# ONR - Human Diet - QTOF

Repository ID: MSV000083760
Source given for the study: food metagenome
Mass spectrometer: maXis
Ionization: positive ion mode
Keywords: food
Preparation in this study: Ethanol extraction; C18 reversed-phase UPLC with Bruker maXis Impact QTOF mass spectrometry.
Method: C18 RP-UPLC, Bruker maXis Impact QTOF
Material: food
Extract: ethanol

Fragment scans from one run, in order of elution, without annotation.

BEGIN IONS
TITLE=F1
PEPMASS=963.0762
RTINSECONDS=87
130.0643 375
142.9375 172
291.0183 54
330.9786 47
493.0327 999
494.0388 281
495.0355 135
608.9642 47
609.9740 55
963.0780 51
END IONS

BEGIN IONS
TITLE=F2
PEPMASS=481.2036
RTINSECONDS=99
259.1214 77
277.1305 811
278.1335 73
284.1144 179
302.1244 283
319.1505 999
320.1519 117
321.1581 55
481.2066 162
END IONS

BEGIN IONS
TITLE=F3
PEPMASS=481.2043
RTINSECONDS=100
133.0452 30
259.1172 59
277.1299 554
278.1332 141
284.1157 86
302.1234 193
303.1294 60
319.1513 999
320.1559 161
481.2096 96
END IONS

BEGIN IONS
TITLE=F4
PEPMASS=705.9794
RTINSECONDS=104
84.9102 47
582.0128 92
602.0191 125
622.0237 104
644.0092 999
645.0099 166
685.9662 95
705.9818 368
END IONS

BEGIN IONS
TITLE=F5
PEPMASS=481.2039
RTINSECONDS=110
233.1390 71
259.1203 100
277.1301 820
278.1335 175
284.1132 144
285.1171 49
302.1244 192
319.1512 999
320.1533 174
481.2022 165
END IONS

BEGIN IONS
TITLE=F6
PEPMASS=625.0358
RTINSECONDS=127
477.9894 41
540.0065 105
558.0167 36
622.0288 999
623.0315 172
END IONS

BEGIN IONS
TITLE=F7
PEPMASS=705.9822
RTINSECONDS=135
582.0190 63
602.0077 120
603.0127 61
622.0222 82
644.0096 999
645.0141 118
685.9774 71
705.9760 510
END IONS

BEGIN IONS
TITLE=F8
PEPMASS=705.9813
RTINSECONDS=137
84.9586 67
602.0212 144
622.0250 91
644.0132 999
645.0159 112
685.9681 66
705.9844 380
END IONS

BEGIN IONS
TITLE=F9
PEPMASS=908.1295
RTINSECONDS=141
125.0583 32
185.0407 133
287.1102 999
288.1122 133
289.1259 41
644.0132 52
END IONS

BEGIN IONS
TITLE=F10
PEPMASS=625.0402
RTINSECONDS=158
477.9895 38
540.0064 105
558.0165 34
622.0287 999
623.0317 172
END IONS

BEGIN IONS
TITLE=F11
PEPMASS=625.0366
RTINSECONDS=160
477.9894 40
540.0062 107
558.0167 32
622.0286 999
623.0317 174
END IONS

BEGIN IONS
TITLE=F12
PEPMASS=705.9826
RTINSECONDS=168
602.0292 100
622.0332 57
644.0125 999
645.0059 126
705.9780 320
END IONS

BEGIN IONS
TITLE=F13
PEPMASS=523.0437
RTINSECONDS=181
104.9926 35
132.0815 43
142.9381 999
144.9356 43
160.0751 549
161.0783 80
241.0107 46
523.0451 114
END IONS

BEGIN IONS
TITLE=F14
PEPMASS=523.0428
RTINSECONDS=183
130.0642 61
132.0820 39
142.9379 999
144.9347 58
160.0756 569
161.0795 70
241.0112 40
304.9912 37
523.0416 115
END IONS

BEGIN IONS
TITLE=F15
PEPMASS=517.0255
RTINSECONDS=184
98.9746 199
160.0753 999
161.0785 164
243.0431 208
261.0553 249
301.0486 529
303.0642 165
319.0596 438
337.0687 200
421.1027 240
END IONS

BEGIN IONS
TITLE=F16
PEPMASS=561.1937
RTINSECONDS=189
175.0320 61
276.9608 48
400.1463 93
561.1953 999
END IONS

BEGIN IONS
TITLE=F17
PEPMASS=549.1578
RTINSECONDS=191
85.0292 60
127.0374 55
145.0492 135
147.0428 52
175.0378 172
192.0415 32
207.0647 999
208.0688 146
225.0757 152
387.1060 45
END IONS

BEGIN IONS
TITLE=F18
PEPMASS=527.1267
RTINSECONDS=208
140.0692 123
162.0372 999
163.0393 208
164.0336 51
END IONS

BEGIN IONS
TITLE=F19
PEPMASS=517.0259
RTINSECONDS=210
98.9751 205
130.0651 559
145.0520 182
158.9959 173
160.0754 999
161.0788 121
201.0066 212
219.0176 179
237.0280 164
421.1031 134
END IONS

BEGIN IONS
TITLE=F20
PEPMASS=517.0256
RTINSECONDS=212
98.9752 104
130.0647 681
145.0524 142
158.9962 178
160.0756 999
161.0790 136
201.0063 192
219.0192 154
390.0862 141
421.1033 141
END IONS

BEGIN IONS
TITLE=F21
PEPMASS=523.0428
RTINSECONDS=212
130.0654 60
141.9305 154
142.9379 999
145.0517 43
160.0750 146
217.0351 209
250.0140 66
329.9731 55
492.0247 272
493.0276 52
END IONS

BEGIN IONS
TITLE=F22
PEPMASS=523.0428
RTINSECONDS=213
104.9923 42
130.0643 90
141.9301 107
142.9382 999
145.0500 41
160.0746 116
217.0343 179
250.0137 46
492.0255 197
493.0267 42
END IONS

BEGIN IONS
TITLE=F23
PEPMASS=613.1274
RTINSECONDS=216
127.0377 106
145.0490 54
159.0293 82
162.0370 999
163.0396 104
164.0321 42
204.0444 41
231.0490 33
410.0899 69
END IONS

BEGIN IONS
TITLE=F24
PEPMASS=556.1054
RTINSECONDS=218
109.0276 68
127.0390 116
159.0287 75
162.0370 999
163.0403 113
164.0339 34
410.0900 49
END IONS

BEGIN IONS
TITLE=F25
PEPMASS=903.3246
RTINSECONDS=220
135.0064 71
283.1476 55
622.0308 65
741.2797 82
903.3295 999
END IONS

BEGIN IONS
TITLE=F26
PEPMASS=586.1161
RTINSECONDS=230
97.0276 30
127.0371 49
159.0291 37
159.0689 49
160.0210 566
161.0284 39
192.0465 999
193.0504 216
194.0463 33
558.0132 56
END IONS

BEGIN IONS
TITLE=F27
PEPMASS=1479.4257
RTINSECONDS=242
175.0387 48
177.0534 379
178.0568 34
207.0652 999
208.0688 96
287.0538 107
339.1113 50
369.1176 169
370.1215 50
707.2177 72
END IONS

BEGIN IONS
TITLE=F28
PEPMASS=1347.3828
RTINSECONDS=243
207.0651 999
208.0679 149
287.0562 44
369.1195 134
370.1230 34
737.2281 37
END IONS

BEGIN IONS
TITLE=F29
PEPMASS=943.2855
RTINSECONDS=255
135.0019 41
177.0526 214
207.0639 83
325.1071 41
355.1214 68
553.1542 204
719.2161 999
720.2210 337
721.2195 86
943.2831 332
END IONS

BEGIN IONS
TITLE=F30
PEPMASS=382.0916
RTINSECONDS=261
98.9748 172
145.0278 545
147.0433 251
158.9966 190
175.0381 380
177.0540 999
201.0060 561
207.0647 333
219.0172 523
237.0277 331
END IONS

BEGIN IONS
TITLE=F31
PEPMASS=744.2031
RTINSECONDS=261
177.0543 460
178.0581 44
195.0652 42
199.0364 30
321.0970 52
329.0844 46
339.1070 52
523.1426 999
524.1458 177
END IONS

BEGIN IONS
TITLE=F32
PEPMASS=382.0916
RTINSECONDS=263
145.0275 647
147.0456 327
158.9959 285
175.0388 672
177.0548 999
201.0053 620
207.0650 507
219.0174 509
237.0265 532
279.0390 214
END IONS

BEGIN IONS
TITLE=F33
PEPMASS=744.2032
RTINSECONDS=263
177.0542 246
195.0658 31
321.0952 31
329.0830 90
339.1066 33
523.1423 999
524.1465 156
553.1558 31
END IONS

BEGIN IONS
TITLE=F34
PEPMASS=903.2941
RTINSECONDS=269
175.0387 87
177.0540 206
207.0647 999
208.0673 109
219.0662 31
291.0842 31
351.1066 117
352.1129 30
369.1180 205
370.1207 45
END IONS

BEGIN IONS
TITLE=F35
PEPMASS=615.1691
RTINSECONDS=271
175.0375 151
177.0529 96
207.0644 999
208.0665 130
229.0457 272
230.0515 75
333.0630 70
351.1069 83
391.1006 723
392.0988 157
END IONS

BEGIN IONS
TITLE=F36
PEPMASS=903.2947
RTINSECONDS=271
147.0431 73
177.0540 179
207.0646 999
208.0709 151
311.0778 209
333.0661 167
351.1052 77
355.0427 197
355.0827 56
369.1183 229
END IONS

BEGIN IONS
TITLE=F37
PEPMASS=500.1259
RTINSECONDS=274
119.0482 114
147.0433 202
175.0383 665
176.0426 102
207.0649 999
208.0689 113
263.0226 138
299.0426 132
317.0561 179
425.0750 164
END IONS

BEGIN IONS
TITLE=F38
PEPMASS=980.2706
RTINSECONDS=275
207.0643 427
208.0686 46
351.1077 80
369.1177 145
370.1217 30
535.1443 47
537.1616 35
759.2106 999
760.2139 251
761.2187 44
END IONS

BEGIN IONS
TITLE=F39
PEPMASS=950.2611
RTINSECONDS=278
177.0541 74
207.0651 361
208.0674 44
351.1076 53
369.1176 97
535.1448 32
729.2001 999
730.2039 265
731.2076 51
759.2122 129
END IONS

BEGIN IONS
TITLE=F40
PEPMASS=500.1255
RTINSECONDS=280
119.0488 170
147.0437 239
175.0387 643
177.0548 106
207.0643 999
208.0689 178
281.0344 99
299.0444 94
407.0640 133
425.0653 95
END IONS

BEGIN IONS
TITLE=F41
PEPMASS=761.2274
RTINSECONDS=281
140.0679 116
191.0690 391
192.0743 58
209.0810 42
329.0829 44
353.1230 34
537.1587 999
538.1631 310
539.1678 67
761.2245 131
END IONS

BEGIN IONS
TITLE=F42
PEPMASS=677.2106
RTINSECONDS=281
127.0372 33
145.0276 74
177.0541 999
178.0563 106
195.0674 33
305.0794 54
321.1003 35
325.1073 75
337.1089 145
339.1067 58
END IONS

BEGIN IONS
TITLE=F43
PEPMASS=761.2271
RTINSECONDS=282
140.0679 303
191.0707 196
192.0721 50
209.0829 70
329.0951 46
537.1570 999
538.1578 178
539.1634 72
759.3338 51
761.2240 83
END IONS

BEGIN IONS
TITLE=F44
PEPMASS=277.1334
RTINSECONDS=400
115.0548 96
118.0643 107
142.0657 381
143.0721 109
146.0600 312
160.0747 240
170.0600 308
249.1398 243
250.1444 88
277.1338 999
END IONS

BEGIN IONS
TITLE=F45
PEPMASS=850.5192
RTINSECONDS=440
184.0728 999
663.3745 91
667.4548 353
668.4593 156
789.4308 98
791.4423 236
792.4547 118
848.5035 75
848.5511 89
850.5238 329
END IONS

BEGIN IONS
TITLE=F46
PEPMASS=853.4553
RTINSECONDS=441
184.0732 999
475.3396 44
667.4578 143
668.4605 83
681.3540 50
791.4465 86
792.4443 49
850.5178 79
851.5244 88
853.4557 758
END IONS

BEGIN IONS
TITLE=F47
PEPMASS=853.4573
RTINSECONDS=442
184.0727 944
185.0760 54
667.4550 220
668.4590 120
681.3427 49
791.4495 150
792.4560 62
850.5222 104
851.5193 76
853.4564 999
END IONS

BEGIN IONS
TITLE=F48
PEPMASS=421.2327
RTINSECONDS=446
124.9999 84
146.9811 437
184.0731 387
203.0407 76
211.0690 58
221.0539 271
285.1088 59
321.1428 592
419.1837 999
421.2315 893
END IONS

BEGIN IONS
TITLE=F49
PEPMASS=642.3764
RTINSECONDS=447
121.1021 103
135.1183 62
184.0726 126
241.1436 115
261.2199 74
304.2615 82
335.2588 66
501.3574 999
502.3589 277
624.3639 67
END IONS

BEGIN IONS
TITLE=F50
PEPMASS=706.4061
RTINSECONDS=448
146.9810 180
184.0726 463
185.0770 60
491.2565 57
501.3643 61
523.3386 999
524.3442 397
647.3291 276
648.3383 121
706.4052 210
END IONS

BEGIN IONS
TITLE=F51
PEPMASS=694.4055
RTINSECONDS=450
146.9819 201
184.0721 775
489.3542 81
511.3393 999
512.3433 314
635.3323 638
636.3373 211
691.4038 174
692.3964 70
694.4066 261
END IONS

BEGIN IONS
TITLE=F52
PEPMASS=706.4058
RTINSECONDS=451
146.9816 118
184.0732 999
185.0758 68
523.3394 513
524.3403 166
647.3334 235
648.3358 102
704.3815 41
704.4465 65
706.4045 143
END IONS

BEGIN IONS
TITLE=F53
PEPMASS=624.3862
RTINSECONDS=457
477.9903 40
540.0063 114
558.0168 36
622.0288 999
END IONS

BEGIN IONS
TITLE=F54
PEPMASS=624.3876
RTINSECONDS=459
477.9901 45
540.0058 110
558.0160 36
622.0285 999
END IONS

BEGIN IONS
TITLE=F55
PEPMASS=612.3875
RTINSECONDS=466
233.1366 54
313.2719 100
352.1557 78
367.2844 390
368.2806 50
381.3024 228
469.3984 109
471.3678 999
472.3704 323
473.3743 81
END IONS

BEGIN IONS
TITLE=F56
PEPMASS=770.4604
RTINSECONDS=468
137.0596 168
184.0731 138
249.1844 181
277.1799 999
278.1828 225
335.2582 178
351.2162 141
611.4302 756
612.4341 310
629.4406 233
END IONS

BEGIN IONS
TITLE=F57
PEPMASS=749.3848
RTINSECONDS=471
184.0731 999
185.0772 47
283.0178 662
467.3743 71
489.3552 393
490.3572 107
507.3626 64
746.4208 71
747.4229 95
749.3837 358
END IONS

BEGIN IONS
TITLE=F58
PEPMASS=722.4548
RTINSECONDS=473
184.0730 999
185.0771 137
467.3696 37
539.3713 111
540.3737 37
543.4022 45
663.3629 62
719.4653 32
722.4450 47
END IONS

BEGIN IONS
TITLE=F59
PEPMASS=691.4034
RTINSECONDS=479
184.0731 999
185.0748 58
221.1531 32
413.1789 100
475.3414 31
513.3575 32
519.2924 101
520.2977 45
551.4271 39
691.4025 982
END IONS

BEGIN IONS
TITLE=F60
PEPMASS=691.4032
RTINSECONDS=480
184.0734 890
185.0772 43
335.2585 27
413.1797 96
513.3593 34
519.2919 131
520.2959 39
551.4304 33
691.4031 999
END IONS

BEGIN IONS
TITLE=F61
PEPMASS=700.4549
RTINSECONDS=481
184.0730 999
185.0759 62
519.2920 42
700.4554 108
END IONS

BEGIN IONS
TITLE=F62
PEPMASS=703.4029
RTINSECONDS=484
184.0730 944
185.0754 57
425.1786 159
426.1839 35
517.3862 51
519.2935 80
641.3763 32
700.4555 52
701.4665 30
703.4028 999
END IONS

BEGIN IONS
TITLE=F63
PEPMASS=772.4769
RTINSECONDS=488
137.0584 145
184.0733 954
249.1848 110
277.1802 999
278.1827 159
337.2733 162
351.2167 118
613.4480 672
614.4516 344
631.4592 230
END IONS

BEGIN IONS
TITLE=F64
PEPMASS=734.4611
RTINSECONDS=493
184.0730 320
235.1678 143
263.1645 999
264.1674 187
313.2738 293
337.2011 230
575.4312 380
576.4349 146
593.4414 619
594.4453 235
END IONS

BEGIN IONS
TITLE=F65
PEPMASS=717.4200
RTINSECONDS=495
184.0733 913
185.0759 58
439.1951 93
519.2937 182
520.3000 39
657.3771 34
717.4186 999
END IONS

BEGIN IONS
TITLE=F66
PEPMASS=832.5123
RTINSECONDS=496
184.0732 999
185.0752 104
649.4460 184
650.4476 101
651.4549 55
773.4366 126
774.4420 55
829.5336 38
830.5501 61
832.5142 119
END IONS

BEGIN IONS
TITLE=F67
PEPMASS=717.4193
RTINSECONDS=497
184.0730 999
185.0783 46
439.1910 60
519.2920 32
575.4323 48
576.4334 32
717.4190 335
END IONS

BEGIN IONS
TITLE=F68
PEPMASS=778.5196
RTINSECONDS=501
184.0730 999
313.2718 141
467.3739 109
507.4052 151
519.4042 151
587.4636 270
588.4705 103
597.4161 90
630.4115 150
637.4706 106
END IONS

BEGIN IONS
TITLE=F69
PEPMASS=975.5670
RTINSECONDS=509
184.0720 10
335.2556 6
681.3461 47
682.3446 17
697.3398 22
698.3484 6
813.5219 6
975.5658 999
END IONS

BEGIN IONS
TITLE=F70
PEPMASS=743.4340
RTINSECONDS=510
184.0727 559
185.0747 32
289.1774 28
291.1948 26
465.2093 107
519.2946 83
587.4695 29
601.4468 49
603.4631 52
743.4352 999
END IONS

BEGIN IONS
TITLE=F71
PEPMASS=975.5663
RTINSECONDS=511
184.0748 7
681.3476 45
682.3507 14
697.3416 37
698.3466 11
813.5095 7
973.5505 5
975.5662 999
END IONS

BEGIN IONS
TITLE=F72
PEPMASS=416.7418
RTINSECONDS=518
86.0971 138
163.0144 362
315.1638 838
317.1780 657
318.1816 265
333.1740 999
334.1742 174
335.1887 526
351.1852 320
414.3313 157
END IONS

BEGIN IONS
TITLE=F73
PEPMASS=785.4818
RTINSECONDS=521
184.0729 195
307.2288 12
335.2613 11
491.2619 124
492.2674 35
535.2888 46
536.2928 21
609.4522 11
647.4820 9
785.4807 999
END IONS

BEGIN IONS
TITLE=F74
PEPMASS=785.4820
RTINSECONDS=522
184.0733 233
185.0758 16
307.2263 21
335.2582 16
491.2606 166
492.2661 52
535.2872 64
536.2887 21
647.4874 12
785.4814 999
END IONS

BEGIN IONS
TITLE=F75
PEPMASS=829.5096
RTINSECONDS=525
184.0731 999
185.0762 56
519.2905 61
551.2845 32
647.3332 33
649.4449 83
773.4363 47
829.5074 687
END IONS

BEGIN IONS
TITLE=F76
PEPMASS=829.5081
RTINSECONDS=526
184.0733 999
185.0770 57
519.2948 37
551.2856 39
649.4449 73
773.4330 46
829.5082 707
END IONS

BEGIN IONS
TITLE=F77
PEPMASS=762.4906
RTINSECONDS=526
184.0728 999
263.1646 274
275.2022 144
307.2263 329
337.2031 102
341.3049 129
581.4200 137
603.4598 155
621.4714 294
622.4802 108
END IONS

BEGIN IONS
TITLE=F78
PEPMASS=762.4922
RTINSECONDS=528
184.0730 999
263.1641 108
307.2275 95
313.2732 84
335.2572 166
581.4183 132
587.4680 116
621.4725 238
622.4750 121
760.5132 90
END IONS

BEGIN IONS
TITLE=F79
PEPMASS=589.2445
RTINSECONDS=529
471.2159 21
473.2285 14
485.2349 55
486.2361 27
487.2527 21
529.2236 103
530.2303 77
531.2377 65
532.2482 26
589.2447 999
END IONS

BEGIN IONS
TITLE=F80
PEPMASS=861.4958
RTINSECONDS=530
184.0732 999
467.3712 100
519.2928 75
547.4343 84
633.4444 121
691.4039 588
692.4108 285
737.4087 94
743.4290 83
844.5016 78
END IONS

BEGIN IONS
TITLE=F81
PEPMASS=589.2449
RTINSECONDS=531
472.2195 18
485.2327 74
486.2389 19
487.2514 29
529.2236 130
530.2282 130
531.2387 92
532.2438 57
533.2501 27
589.2446 999
END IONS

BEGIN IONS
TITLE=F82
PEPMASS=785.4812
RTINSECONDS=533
184.0730 999
185.0758 37
507.2582 41
783.4648 210
785.4803 312
END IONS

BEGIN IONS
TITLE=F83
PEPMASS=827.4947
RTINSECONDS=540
86.0962 35
184.0729 999
185.0750 39
519.2916 54
549.2690 65
635.4599 52
649.4457 66
759.4578 45
818.5256 49
827.4913 603
END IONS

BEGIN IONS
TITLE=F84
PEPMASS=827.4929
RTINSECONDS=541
86.0964 37
146.9810 47
184.0730 999
185.0752 41
519.2933 70
549.2701 51
635.4692 40
649.4473 62
759.4635 34
827.4911 844
END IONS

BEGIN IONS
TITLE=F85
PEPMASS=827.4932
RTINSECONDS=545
184.0730 999
185.0774 63
331.1874 32
519.2933 67
549.2707 68
824.5386 37
825.5392 30
827.4910 948
END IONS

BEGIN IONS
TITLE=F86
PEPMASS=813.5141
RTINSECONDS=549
184.0728 611
185.0762 34
519.2936 98
520.2971 29
535.2884 67
633.4499 73
634.4515 22
757.4426 43
813.5126 999
END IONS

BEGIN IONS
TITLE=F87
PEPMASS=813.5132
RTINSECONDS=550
184.0728 755
185.0759 41
519.2932 104
520.2990 32
535.2880 94
536.2918 31
633.4500 57
757.4415 27
813.5128 999
END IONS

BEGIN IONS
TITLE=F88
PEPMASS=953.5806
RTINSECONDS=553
184.0721 48
335.2589 26
339.2899 58
613.4762 26
659.3638 30
697.3439 36
774.4778 27
813.5114 29
951.5612 168
953.5807 999
END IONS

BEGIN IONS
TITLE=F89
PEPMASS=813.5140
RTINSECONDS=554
184.0728 999
185.0764 59
335.2573 36
633.4507 41
669.5085 85
670.5126 55
757.4402 36
811.4974 168
813.5108 108
END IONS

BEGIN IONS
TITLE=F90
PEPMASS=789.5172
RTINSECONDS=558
184.0728 999
219.1737 513
220.1768 76
275.2008 219
335.2571 478
336.2604 112
349.2370 160
609.4507 401
610.4540 185
611.4600 86
END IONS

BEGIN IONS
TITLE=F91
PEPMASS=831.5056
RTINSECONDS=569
184.0732 801
241.1942 123
259.2048 179
313.2733 281
314.2761 78
315.2312 188
571.4720 999
572.4759 460
573.4808 68
647.4642 95
END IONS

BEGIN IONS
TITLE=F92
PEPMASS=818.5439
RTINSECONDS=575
184.0729 999
185.0760 78
577.4456 90
627.4960 91
635.4641 206
636.4689 98
677.5363 157
759.4567 129
815.5233 87
818.5361 100
END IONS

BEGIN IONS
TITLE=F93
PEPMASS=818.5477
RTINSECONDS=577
184.0731 999
185.0751 68
635.4653 343
636.4692 134
637.4781 79
677.5343 66
759.4580 292
760.4616 126
761.4761 60
815.5488 58
END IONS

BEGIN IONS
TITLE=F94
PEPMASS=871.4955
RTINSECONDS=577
184.0732 516
283.0183 999
284.0213 95
571.4702 145
595.4734 604
596.4765 298
609.4477 100
611.4683 92
853.4857 297
854.4860 145
END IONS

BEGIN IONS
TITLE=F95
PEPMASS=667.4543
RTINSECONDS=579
184.0749 77
311.2930 86
331.1968 19
333.2045 240
334.2073 45
335.2585 58
389.2299 150
664.4509 26
665.4323 61
667.4550 999
END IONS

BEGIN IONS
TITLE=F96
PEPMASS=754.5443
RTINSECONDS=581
184.0729 31
277.2170 13
597.4874 17
599.5031 31
600.5035 10
611.4666 12
612.4666 7
615.4991 60
616.5015 21
754.5442 999
END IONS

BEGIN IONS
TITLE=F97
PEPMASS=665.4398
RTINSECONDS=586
311.2930 116
331.1879 247
332.1918 46
335.2188 47
335.2579 40
387.2145 107
662.4639 37
663.4136 32
663.4753 45
665.4377 999
END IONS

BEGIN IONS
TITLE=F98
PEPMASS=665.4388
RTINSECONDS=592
311.2929 39
331.1878 299
332.1914 72
333.2040 28
335.2552 26
387.2148 148
388.2183 33
662.4706 25
663.4656 18
665.4388 999
END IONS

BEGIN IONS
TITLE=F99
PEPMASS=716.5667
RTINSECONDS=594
184.0721 423
262.2545 292
280.2621 294
298.2733 351
536.5048 999
537.5055 366
554.5138 586
555.5178 228
575.5038 225
577.4880 278
END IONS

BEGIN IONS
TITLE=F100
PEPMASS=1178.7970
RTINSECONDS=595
146.9812 89
184.0730 999
617.4549 141
618.4581 60
741.4470 167
742.4506 67
778.5391 355
779.5417 171
800.5204 530
801.5242 250
END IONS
